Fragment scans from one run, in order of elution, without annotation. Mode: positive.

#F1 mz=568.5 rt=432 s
strong (>30%): 94.8 95.4 103.1 123.1 159.0 180.9 205.8 311.3 368.4 369.4

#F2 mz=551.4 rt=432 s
strong (>30%): 551.4
medium (5-30%): 111.0 142.1 149.1 156.1 190.9 205.2 271.2 519.3 551.4

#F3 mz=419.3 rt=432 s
strong (>30%): 419.3
medium (5-30%): 127.0 154.5 219.9 231.2 283.1 293.2 305.2 381.2 419.0

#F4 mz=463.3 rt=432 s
strong (>30%): 123.1 166.1 166.2 227.0 318.2 357.3 453.0 463.3
medium (5-30%): 293.3 299.2

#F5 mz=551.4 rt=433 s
strong (>30%): 551.4
medium (5-30%): 127.0 127.0 171.1 186.1 199.1 220.1 465.2 465.3 534.1

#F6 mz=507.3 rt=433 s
strong (>30%): 507.3
medium (5-30%): 109.1 139.1 142.1 369.5 371.2 373.9 394.2 421.2 505.3

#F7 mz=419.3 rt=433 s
strong (>30%): 419.3
medium (5-30%): 113.1 136.9 155.1 171.4 173.1 316.9 330.9 345.2 361.1

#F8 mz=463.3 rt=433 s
strong (>30%): 463.3
medium (5-30%): 98.0 98.8 136.5 156.1 195.1 205.1 293.1 403.4 420.3

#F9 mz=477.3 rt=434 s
strong (>30%): 123.1 138.0 141.0 231.3 310.1 366.2 435.2 475.4 477.3
medium (5-30%): 394.8

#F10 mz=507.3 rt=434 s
strong (>30%): 507.3
medium (5-30%): 127.0 155.1 171.1 200.1 243.1 421.2 422.2
weak (<5%): 142.1 381.2

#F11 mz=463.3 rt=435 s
strong (>30%): 463.3
medium (5-30%): 76.3 127.0 188.1 236.5 243.1 264.1
weak (<5%): 111.0 132.8 230.6

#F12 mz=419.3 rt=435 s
strong (>30%): 419.3
medium (5-30%): 81.7 137.1 144.0 171.1 224.9 227.7 293.1 294.7 387.9

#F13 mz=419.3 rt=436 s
strong (>30%): 419.3
medium (5-30%): 293.1
weak (<5%): 142.1 171.1 294.1 300.2 333.2 347.2 366.2 373.0

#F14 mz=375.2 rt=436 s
strong (>30%): 375.3
medium (5-30%): 111.0 135.5 155.1 156.1 171.0 210.2 250.1 288.3 333.2

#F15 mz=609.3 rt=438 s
strong (>30%): 609.3
medium (5-30%): 198.7 201.6 265.2 301.1 305.2 321.3 351.2 427.2 546.5

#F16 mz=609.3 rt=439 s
strong (>30%): 609.3
medium (5-30%): 147.1 213.1 216.9 229.6 313.2 504.3 514.8 551.0 609.3

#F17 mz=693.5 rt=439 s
strong (>30%): 135.0 259.2 372.2 376.9 389.3 509.3 690.5 692.0 693.5
medium (5-30%): 447.1

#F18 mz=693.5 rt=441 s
strong (>30%): 68.4 294.6 323.2 380.7 454.4 593.5 617.4 673.4 691.4 693.5

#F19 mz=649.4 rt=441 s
strong (>30%): 506.5 649.4
medium (5-30%): 184.1 198.8 258.3 280.9 287.1 402.8 413.9 590.4

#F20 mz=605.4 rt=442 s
strong (>30%): 605.4
medium (5-30%): 134.0 221.2 225.4 275.7 277.2 314.8 319.2 476.7 597.1

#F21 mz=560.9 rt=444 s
strong (>30%): 220.9 240.9 258.2 335.3 385.3 407.2 475.8 487.3 526.6 557.4

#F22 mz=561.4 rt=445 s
strong (>30%): 561.4
medium (5-30%): 161.1 253.0 295.2 347.3 357.2 452.6 523.8 559.5 561.3

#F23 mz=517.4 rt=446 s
strong (>30%): 517.4
medium (5-30%): 132.1 141.0 181.1 287.2 351.1 352.9 386.9 428.9 517.5

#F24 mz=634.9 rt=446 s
strong (>30%): 159.0 209.1 227.0 259.2 389.3 395.2 513.8 574.0 603.1 631.7

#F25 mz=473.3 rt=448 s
strong (>30%): 473.3
medium (5-30%): 197.1 201.1 224.9 293.2 313.9 321.4 357.8 471.5 471.8

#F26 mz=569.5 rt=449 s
strong (>30%): 115.1 116.1 220.9 229.2 299.9 323.3 343.3 569.5
medium (5-30%): 159.1 204.1

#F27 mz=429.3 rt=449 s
strong (>30%): 429.3
medium (5-30%): 45.5 95.1 109.1 134.0 135.0 159.0 179.1 353.2 429.1

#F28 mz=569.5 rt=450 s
strong (>30%): 115.1 116.1
medium (5-30%): 116.1 141.1 159.0 295.2 309.2 323.3 325.3 345.3

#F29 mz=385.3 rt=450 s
strong (>30%): 385.3
medium (5-30%): 96.7 105.0 121.0 167.0 211.5 240.3 316.2 322.3 385.2

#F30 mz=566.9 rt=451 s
strong (>30%): 115.1 227.0 236.2 278.2 309.2 310.2 327.3 359.3 542.7
medium (5-30%): 343.3

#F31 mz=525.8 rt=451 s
strong (>30%): 125.6 134.1 193.1 225.1 252.1 313.9 435.3 509.3 525.8 526.2

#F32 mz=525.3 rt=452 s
strong (>30%): 525.3
medium (5-30%): 94.2 123.0 145.1 184.9 243.0 271.0 337.2 510.8 523.4

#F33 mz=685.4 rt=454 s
strong (>30%): 685.4
medium (5-30%): 115.1 141.8 226.9 311.2 343.2 361.2 407.3 537.9 559.3

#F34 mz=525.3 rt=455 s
strong (>30%): 95.1 155.1 158.1 173.1 271.1 277.1 295.2 375.4 525.3 525.5

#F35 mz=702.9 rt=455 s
strong (>30%): 178.2 226.9 263.1 699.9
medium (5-30%): 91.0 261.2 309.1 388.8 692.7 699.6

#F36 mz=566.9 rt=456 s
strong (>30%): 115.1 161.6 227.0 253.1 293.3 343.3
medium (5-30%): 123.1 372.3 476.4 523.3

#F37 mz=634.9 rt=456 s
strong (>30%): 116.3 159.0 210.1 227.0 288.2 357.1 369.1 389.2 571.6 633.4

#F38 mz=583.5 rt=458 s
strong (>30%): 65.4 97.1 103.6 115.1 323.3 324.3 325.3 341.3 357.3 580.4

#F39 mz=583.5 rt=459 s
strong (>30%): 115.1
medium (5-30%): 116.1 117.1 305.3 323.3 324.3 325.3 341.3 342.3 359.3

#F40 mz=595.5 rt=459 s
strong (>30%): 115.1 116.1 323.3 324.3 341.3
medium (5-30%): 115.1 116.1 133.1 305.3 369.3

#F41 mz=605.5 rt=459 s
strong (>30%): 79.1 135.0 137.1 154.6 193.1 307.2 321.6 336.2 588.5 605.5

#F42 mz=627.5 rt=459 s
strong (>30%): 385.2 593.4 627.4 627.5
medium (5-30%): 149.1 311.2 330.9 386.2 400.3 482.9

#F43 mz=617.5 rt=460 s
strong (>30%): 137.1 225.1 263.1 307.2 393.3 400.2 402.8 505.4 526.2 615.5

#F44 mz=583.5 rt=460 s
strong (>30%): 115.1
medium (5-30%): 113.1 116.1 209.2 226.2 305.3 323.3 324.3 325.3 341.3

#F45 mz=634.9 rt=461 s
strong (>30%): 56.6 88.4 159.0 227.0 320.2 608.3
medium (5-30%): 137.1 157.1 279.1 385.3

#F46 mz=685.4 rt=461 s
strong (>30%): 50.5 159.0 185.0 388.2 393.6 643.4 670.6 682.8 683.7 685.4

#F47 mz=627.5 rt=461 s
strong (>30%): 357.2 385.2 569.6 627.5
medium (5-30%): 283.9 562.7 565.5 625.1 625.9 627.2

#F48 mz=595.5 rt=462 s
strong (>30%): 102.1 115.1 116.1 159.1 235.2 323.3 385.3 438.3 444.3 593.4

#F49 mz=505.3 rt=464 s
strong (>30%): 505.3 505.3
medium (5-30%): 74.3 110.1 190.1 249.1 323.2 342.9 389.2 445.3

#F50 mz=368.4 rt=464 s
strong (>30%): 368.4
medium (5-30%): 89.7 122.3 122.6 168.3 182.7 190.1 225.1 312.3 312.7

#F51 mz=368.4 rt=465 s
strong (>30%): 368.4
medium (5-30%): 90.3 106.7 109.1 173.3 180.6 261.0 278.2 298.2 368.3

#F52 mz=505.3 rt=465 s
strong (>30%): 136.0 371.2 505.4
medium (5-30%): 154.1 260.1 263.2 280.9 282.0 415.3 505.3

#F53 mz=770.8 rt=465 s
strong (>30%): 226.9 249.8 362.9
medium (5-30%): 188.1 228.0 358.2 456.1 501.2 597.4 745.1

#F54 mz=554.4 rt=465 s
strong (>30%): 554.4
medium (5-30%): 125.0 240.9 243.1 253.1 280.9 296.2 331.2 346.2 523.4

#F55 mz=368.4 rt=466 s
strong (>30%): 368.4
medium (5-30%): 62.7 123.0 134.5 141.3 161.0 184.9 265.1 270.6 309.1

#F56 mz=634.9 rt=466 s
strong (>30%): 175.0 188.1 227.0 569.5
medium (5-30%): 88.1 135.5 160.0 211.1 263.2 390.2

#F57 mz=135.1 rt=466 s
strong (>30%): 121.1
medium (5-30%): 117.4

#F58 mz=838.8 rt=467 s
strong (>30%): 159.0 226.9 292.2 818.9 835.6
medium (5-30%): 96.1 368.3 484.3 783.9 835.7

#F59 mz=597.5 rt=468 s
strong (>30%): 115.1 323.3 324.3 337.3
medium (5-30%): 116.1 133.1 159.1 305.3 338.3 355.3

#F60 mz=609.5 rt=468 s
strong (>30%): 115.1 116.1 116.1 237.4 261.2 341.3 397.3 576.9 589.6 607.9

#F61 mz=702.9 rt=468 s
strong (>30%): 226.9
medium (5-30%): 131.1 161.1 226.9 231.6 311.2 394.2 432.2 613.9 699.4

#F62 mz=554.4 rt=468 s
strong (>30%): 554.4
medium (5-30%): 46.5 123.1 208.9 247.1 313.2 319.2 341.1 545.4 551.3

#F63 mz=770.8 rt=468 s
strong (>30%): 159.0 226.9 362.9
medium (5-30%): 57.2 225.0 284.5 302.1 406.9 660.4 767.8

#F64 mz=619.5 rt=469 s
strong (>30%): 137.1 363.3 602.5 619.5
medium (5-30%): 444.8 505.4 506.4 558.5 601.5 619.6

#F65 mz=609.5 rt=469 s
strong (>30%): 46.8 97.1 115.1 337.3 338.3 418.8 495.3 609.7
medium (5-30%): 266.9 359.2

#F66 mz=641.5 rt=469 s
strong (>30%): 385.2 386.2 400.3 413.3 641.5
medium (5-30%): 151.7 201.1 273.2 371.2 399.2

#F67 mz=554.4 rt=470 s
strong (>30%): 554.4
medium (5-30%): 123.1 134.3 183.1 211.1 282.9 320.2 330.9 546.2 551.6

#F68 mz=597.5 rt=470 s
strong (>30%): 115.1 116.1
medium (5-30%): 113.1 133.1 305.3 323.3 324.3 338.3 341.3 351.3

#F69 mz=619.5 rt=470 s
strong (>30%): 137.1 619.4 619.5
medium (5-30%): 138.1 251.1 505.4 506.5 576.0 603.5 619.7

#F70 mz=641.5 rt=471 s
strong (>30%): 385.2 399.3 641.5
medium (5-30%): 147.1 160.0 180.9 214.9 270.2 371.1 414.3

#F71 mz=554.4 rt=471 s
strong (>30%): 554.4
medium (5-30%): 153.1 222.9 240.9 300.3 330.9 385.3 389.3 499.3 551.5

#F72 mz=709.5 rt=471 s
strong (>30%): 151.1 301.2 385.2 399.3 413.3 430.9 507.3 523.7 641.5 642.5

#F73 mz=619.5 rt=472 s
strong (>30%): 137.1 619.5
medium (5-30%): 144.1 363.3 399.3 505.4 506.5 601.5 602.5 619.4

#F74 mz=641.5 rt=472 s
strong (>30%): 371.1 385.2 399.3 413.3 470.3 545.8 621.1 641.5
medium (5-30%): 371.3 386.2

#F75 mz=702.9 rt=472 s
strong (>30%): 159.0 226.9
medium (5-30%): 193.1 246.2 313.2 362.9 391.2 654.8 678.4 699.4

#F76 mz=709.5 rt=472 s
strong (>30%): 227.0 241.1 377.2 385.2 399.3 641.5 643.5
medium (5-30%): 189.0 417.4 540.2

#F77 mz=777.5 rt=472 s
strong (>30%): 385.2 400.3 641.5
medium (5-30%): 221.2 371.1 372.2 387.3 422.3 597.5 602.1

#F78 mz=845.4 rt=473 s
strong (>30%): 641.5 642.5
medium (5-30%): 133.0 159.0 385.9 431.2 432.3 643.5 845.1 845.8

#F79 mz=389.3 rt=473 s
strong (>30%): 140.1 144.9 300.6 389.3
medium (5-30%): 123.1 189.0 221.8 332.2 362.7

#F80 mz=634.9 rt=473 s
strong (>30%): 159.0 226.9
medium (5-30%): 91.5 120.0 265.1 291.6 316.2 576.4 581.2 633.2

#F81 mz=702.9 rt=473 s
strong (>30%): 159.0 226.9 660.3
medium (5-30%): 200.9 222.9 446.4 659.3 661.3 684.0 700.4

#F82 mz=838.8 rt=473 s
strong (>30%): 159.0 227.0 838.5
medium (5-30%): 190.5 195.1 197.4 220.2 362.9 568.9 730.5

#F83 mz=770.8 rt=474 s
strong (>30%): 159.0 227.0
medium (5-30%): 177.0 211.1 359.2 362.9 399.3 551.7 659.3 768.5

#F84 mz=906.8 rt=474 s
strong (>30%): 226.9 362.9
medium (5-30%): 62.2 269.0 295.9 335.1 430.9 437.4 465.2 498.0

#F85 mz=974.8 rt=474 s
strong (>30%): 226.9 252.9 430.9
medium (5-30%): 123.1 159.0 186.3 235.1 335.3 456.3 546.8

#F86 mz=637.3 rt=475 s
strong (>30%): 337.0 393.1 525.2 581.2 582.3
medium (5-30%): 141.1 147.1 239.0 338.0 394.1

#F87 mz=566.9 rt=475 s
strong (>30%): 159.0 227.0
medium (5-30%): 136.3 179.0 226.8 273.2 330.9 368.8 563.4 565.3

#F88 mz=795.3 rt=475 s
strong (>30%): 659.3 660.3
medium (5-30%): 130.2 320.9 581.0 661.3 661.3 757.5 792.6 793.1

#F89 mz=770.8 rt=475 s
strong (>30%): 136.1 176.1 226.9 245.1 294.9 325.1 638.9 659.3 660.3 721.1

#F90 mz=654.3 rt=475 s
strong (>30%): 337.0 393.1 525.2 581.2 582.2 637.3
medium (5-30%): 338.0 394.1 469.1 638.3

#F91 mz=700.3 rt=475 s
strong (>30%): 659.3 660.3
medium (5-30%): 661.3

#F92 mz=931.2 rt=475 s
strong (>30%): 159.0 227.0 659.3
medium (5-30%): 130.3 205.7 228.0 252.9 293.1 660.3 727.3

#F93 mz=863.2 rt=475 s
strong (>30%): 159.0 227.0 659.3 660.3
medium (5-30%): 158.7 226.6 443.3 661.3 677.3 727.3

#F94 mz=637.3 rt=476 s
strong (>30%): 337.0 393.1 525.2 581.2 582.2
medium (5-30%): 147.1 163.0 338.0 469.1 526.2

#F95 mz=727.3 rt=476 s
strong (>30%): 659.3
medium (5-30%): 660.3 661.3 685.4
weak (<5%): 686.4

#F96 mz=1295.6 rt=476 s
strong (>30%): 659.3 660.3
medium (5-30%): 661.3
weak (<5%): 227.0 834.3 977.4

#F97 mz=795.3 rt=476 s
strong (>30%): 659.3
medium (5-30%): 48.5 281.2 374.9 429.8 441.3 660.3 727.3 728.3 795.5

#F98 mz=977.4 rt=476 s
strong (>30%): 226.9 362.9 659.3 660.3
medium (5-30%): 66.8 345.2 430.9 641.5 660.4 661.3

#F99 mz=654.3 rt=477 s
strong (>30%): 289.9 309.1 337.0 525.2 581.2 582.2 583.2 637.3
medium (5-30%): 375.4 638.3

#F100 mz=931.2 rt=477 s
strong (>30%): 159.0 193.1 227.0 252.3 271.0 293.1 429.2 659.3 661.3 727.3

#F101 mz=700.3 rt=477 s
strong (>30%): 659.3 660.3
medium (5-30%): 226.9 661.3 677.3

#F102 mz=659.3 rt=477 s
strong (>30%): 659.3
medium (5-30%): 98.4 99.7 190.1 319.1 339.1 351.2 361.2 391.2 455.3

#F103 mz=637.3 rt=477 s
strong (>30%): 147.1 159.0 227.0 239.0 337.0 338.0 393.1 525.2 582.2 635.4

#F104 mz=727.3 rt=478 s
strong (>30%): 659.3 686.4
medium (5-30%): 53.3 251.1 405.2 409.2 581.3 685.4 724.0 727.5

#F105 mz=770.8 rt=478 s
strong (>30%): 159.0 227.0 319.1 362.9
medium (5-30%): 85.1 471.3 499.4 652.7 686.1 770.7

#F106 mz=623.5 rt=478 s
strong (>30%): 115.1 116.1 333.3 352.3 369.3 621.4
medium (5-30%): 72.5 133.1 370.3 387.3

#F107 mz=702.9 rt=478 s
strong (>30%): 159.0 159.0 227.0 659.3 660.3
medium (5-30%): 91.0 375.3 514.8 699.6 702.8

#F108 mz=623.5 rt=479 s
strong (>30%): 115.1 116.1 219.2 351.3 352.3 369.3 387.3 388.3 621.4
medium (5-30%): 353.3

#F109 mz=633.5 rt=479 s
strong (>30%): 137.1 159.0 227.0 519.4 633.5
medium (5-30%): 86.4 92.5 141.0 373.3 391.2

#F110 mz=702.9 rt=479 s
strong (>30%): 159.0 227.0
medium (5-30%): 103.1 184.5 263.1 270.9 604.4 659.3 678.8 702.5

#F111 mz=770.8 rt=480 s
strong (>30%): 159.0 227.0
medium (5-30%): 53.9 156.9 191.7 226.9 342.2 371.2 378.9 678.8

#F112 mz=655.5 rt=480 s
strong (>30%): 177.1 413.3 655.5
medium (5-30%): 201.1 283.3 351.7 387.2 399.3 400.3 414.3

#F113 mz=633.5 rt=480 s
strong (>30%): 137.1 227.0 519.4 633.5
medium (5-30%): 91.0 138.1 159.0 373.3 377.3 616.5

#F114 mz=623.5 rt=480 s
strong (>30%): 115.1 116.1 351.3 352.3 369.3 623.9
medium (5-30%): 69.1 164.1 210.7 237.2

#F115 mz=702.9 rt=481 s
strong (>30%): 227.0 659.3
medium (5-30%): 159.0 159.0 267.1 458.3 574.9 592.9 685.4 699.6

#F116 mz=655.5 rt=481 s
strong (>30%): 399.3 413.3 414.3 655.5
medium (5-30%): 159.0 177.1 222.1 413.3 538.8 606.7

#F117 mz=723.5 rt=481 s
strong (>30%): 655.5
medium (5-30%): 399.3 413.3 422.7 656.5 656.5 660.5 686.5 721.5 723.5

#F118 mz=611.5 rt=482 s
strong (>30%): 115.1 116.1
medium (5-30%): 116.1 141.1 159.1 337.3 338.3 351.3 352.3 369.3

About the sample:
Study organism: Actinomyces
Acquired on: maXis
Study: ICBG Stuffs Upload
Keywords: proteomics
